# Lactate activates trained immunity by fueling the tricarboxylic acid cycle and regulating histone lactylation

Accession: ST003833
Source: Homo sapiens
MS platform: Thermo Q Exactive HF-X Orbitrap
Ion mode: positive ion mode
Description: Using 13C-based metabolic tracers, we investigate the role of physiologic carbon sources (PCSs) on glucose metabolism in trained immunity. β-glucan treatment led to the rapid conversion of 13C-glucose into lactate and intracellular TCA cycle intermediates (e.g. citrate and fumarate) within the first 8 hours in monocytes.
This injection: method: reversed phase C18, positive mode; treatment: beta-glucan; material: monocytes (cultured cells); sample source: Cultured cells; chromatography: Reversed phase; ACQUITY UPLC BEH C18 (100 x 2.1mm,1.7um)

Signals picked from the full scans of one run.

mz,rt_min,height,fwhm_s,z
75.044,11.06,3.1e6,21,1
110.058,11.06,1.4e6,37,-
131.961,11.06,4.7e5,41,-
87.080,11.16,1.2e7,4,-
73.065,11.19,4.8e6,8,-
88.076,11.22,2.2e7,21,1
87.080,11.22,1.2e7,10,1
101.008,11.27,9.1e5,10,-
73.065,11.30,4.7e6,7,-
75.044,11.30,2.8e6,10,-
87.080,11.36,1.2e7,6,1
101.096,11.36,3.9e6,6,-
75.044,11.36,2.9e6,6,-
87.080,11.39,1.2e7,9,1
73.065,11.41,4.7e6,19,-
101.096,11.41,4.0e6,13,-
75.044,11.42,1.9e6,3,-
87.080,11.43,9.1e6,2,1
73.065,11.43,3.4e6,3,-
75.044,11.45,1.7e6,2,-
73.065,11.46,3.2e6,2,-
88.076,11.48,5.4e6,3,-
73.065,11.48,3.4e6,3,1
101.096,11.48,3.0e6,3,-
88.076,11.50,8.0e6,4,-
87.080,11.51,1.1e7,4,1
101.096,11.51,3.4e6,4,-
75.044,11.51,2.4e6,5,1
87.080,11.56,1.1e7,4,1
75.044,11.56,2.5e6,3,-
73.065,11.57,4.8e6,8,1
101.096,11.57,3.5e6,5,-
88.076,11.59,1.5e7,7,1
87.080,11.59,1.2e7,4,1
101.096,11.61,3.8e6,7,-
101.008,11.61,7.8e5,12,-
73.065,11.64,5.4e6,19,1
75.044,11.66,2.6e6,5,1
87.080,11.71,1.3e7,18,1
88.076,11.74,1.9e7,20,1
75.044,11.74,3.3e6,9,-
101.096,11.76,4.1e6,14,-
73.065,11.82,4.6e6,7,-
101.096,11.82,3.8e6,7,-
75.044,11.82,2.9e6,8,-
110.058,11.82,9.3e5,12,-
88.076,11.88,2.3e7,14,1
75.044,11.88,2.8e6,5,-
73.065,11.90,5.1e6,7,-
75.044,11.90,3.0e6,8,-
116.986,11.90,5.3e5,36,-
131.961,11.90,4.9e5,24,1
88.076,11.93,2.0e7,12,1
101.096,11.93,4.3e6,11,-
73.065,11.96,5.0e6,8,-
110.058,11.96,1.1e6,10,1
101.008,11.96,9.2e5,12,1
88.076,11.99,1.8e7,6,1
87.080,11.99,1.3e7,11,1
75.044,11.99,3.1e6,8,-
73.065,12.06,3.9e6,3,-
87.080,12.07,1.1e7,5,1
73.065,12.07,4.6e6,5,-
75.044,12.07,2.1e6,4,-
75.044,12.08,2.0e6,4,-
87.080,12.09,1.0e7,4,1
88.076,12.09,5.2e6,4,1
88.076,12.11,7.0e6,4,1
73.065,12.11,3.9e6,4,1
88.076,12.13,9.4e6,3,1
87.080,12.14,1.1e7,9,1
75.044,12.14,2.7e6,3,1
88.076,12.15,1.3e7,4,1
87.080,12.17,1.2e7,4,1
88.076,12.20,1.4e7,6,1
73.065,12.20,4.5e6,7,1
88.076,12.24,1.1e7,3,-
87.080,12.24,1.0e7,3,1
73.065,12.24,3.9e6,3,-
101.096,12.24,3.2e6,3,-
75.044,12.24,2.3e6,3,-
75.044,12.28,3.5e6,9,-
87.080,12.31,1.2e7,7,1
73.065,12.31,4.6e6,9,-
88.076,12.33,1.8e7,5,-
74.060,12.33,4.6e5,12,-
101.008,12.36,1.4e6,31,-
88.076,12.39,1.7e7,7,-
87.080,12.39,1.1e7,7,1
88.076,12.47,2.7e7,8,-
110.058,12.53,1.2e6,7,1
87.081,12.56,1.2e7,7,1
101.096,12.59,3.8e6,8,-
88.076,12.64,2.8e7,12,1
87.080,12.64,1.4e7,8,1
101.008,12.64,4.1e6,11,1
133.035,12.64,1.2e6,11,1
119.019,12.64,9.7e5,10,1
74.060,12.64,5.3e5,21,-
102.009,12.64,4.9e5,11,1
131.961,12.67,5.9e6,6,1
116.986,12.67,5.3e6,5,1
149.972,12.67,5.1e5,19,-
136.954,12.70,2.0e6,6,-
88.968,12.70,1.7e6,5,-
97.969,12.70,1.2e6,5,-
88.953,12.70,1.1e6,7,-
99.969,12.70,9.1e5,5,-
104.948,12.70,7.6e5,6,-
96.972,12.70,5.7e5,17,-
116.986,12.72,1.1e7,12,1
131.961,12.72,7.8e6,13,1
125.986,12.72,1.6e6,14,-
144.981,12.72,1.6e6,7,1
104.963,12.72,1.5e6,4,-
113.964,12.72,1.2e6,4,-
149.012,12.72,5.1e5,14,-
119.987,12.74,4.5e5,4,-
88.076,12.76,3.0e7,16,1
99.935,12.76,1.8e6,16,-
120.979,12.76,6.6e5,8,-
95.973,12.76,6.3e5,5,-
117.971,12.76,5.7e5,5,-
86.953,12.78,4.3e6,8,1
140.962,12.78,3.2e6,12,-
142.961,12.78,2.4e6,5,-
74.953,12.78,1.6e6,6,1
101.008,12.78,1.5e6,9,-
118.943,12.78,8.6e5,6,-
132.943,12.78,6.5e5,6,-
117.980,12.78,6.1e5,6,-
97.969,12.80,1.7e7,10,1
73.065,12.80,8.0e6,18,1
145.954,12.80,7.6e6,6,1
150.969,12.80,5.5e6,13,1
159.969,12.80,2.7e6,6,-
149.997,12.80,1.7e6,6,-
116.963,12.80,6.2e5,9,-
132.854,12.80,4.5e5,12,-
118.979,12.82,6.3e6,6,1
104.963,12.82,5.6e6,9,-
101.096,12.82,5.5e6,16,1
86.953,12.82,5.2e6,7,1
113.964,12.82,4.8e6,13,1
100.932,12.82,2.9e6,9,1
98.961,12.82,1.7e6,6,-
95.973,12.82,1.1e6,7,-
132.956,12.82,9.2e5,8,-
91.039,12.82,5.7e5,41,-
89.969,12.82,5.3e5,9,1
88.968,12.84,2.3e7,9,1
87.080,12.84,2.2e7,13,1
97.969,12.84,1.6e7,4,1
118.979,12.84,1.3e7,9,1
136.954,12.84,1.2e7,7,1
127.979,12.84,9.1e6,8,1
127.956,12.84,8.5e6,4,1
130.963,12.84,8.1e6,8,1
139.963,12.84,6.0e6,9,1
75.044,12.84,4.9e6,24,1
106.964,12.84,4.6e6,8,1
133.961,12.84,3.2e6,8,-
104.948,12.84,2.5e6,8,-
74.953,12.84,1.8e6,8,1
101.965,12.84,1.8e6,7,-
127.964,12.84,1.5e6,6,-
99.512,12.84,1.4e6,6,-
131.975,12.84,1.4e6,4,-
101.008,12.84,1.4e6,4,-
116.948,12.84,1.3e6,6,-
122.975,12.84,1.3e6,4,-
90.948,12.84,1.1e6,8,-
117.980,12.84,9.0e5,7,-
116.984,12.84,8.8e5,4,-
132.955,12.84,7.4e5,8,-
90.507,12.84,6.5e5,3,-
125.984,12.84,6.5e5,7,1
100.510,12.84,6.4e5,6,-
141.955,12.84,6.2e5,7,-
116.952,12.84,5.7e5,8,-
154.965,12.84,5.0e5,13,-
137.954,12.84,4.8e5,6,1
116.972,12.84,4.7e5,9,-
87.972,12.84,4.5e5,17,-
140.953,12.86,1.2e7,3,1
127.956,12.86,1.0e7,9,1
149.953,12.86,7.5e6,3,-
144.948,12.86,4.9e6,3,-
113.977,12.86,4.4e6,4,-
151.950,12.86,4.1e6,3,-
153.948,12.86,2.7e6,3,-
159.969,12.86,1.8e6,75,-
114.956,12.86,1.5e6,7,-
105.963,12.86,1.3e6,3,1
143.951,12.86,1.0e6,3,-
128.956,12.86,1.0e6,8,-
106.944,12.86,8.9e5,4,-
83.930,12.86,8.3e5,6,-
145.966,12.86,8.2e5,13,-
146.003,12.86,8.0e5,4,-
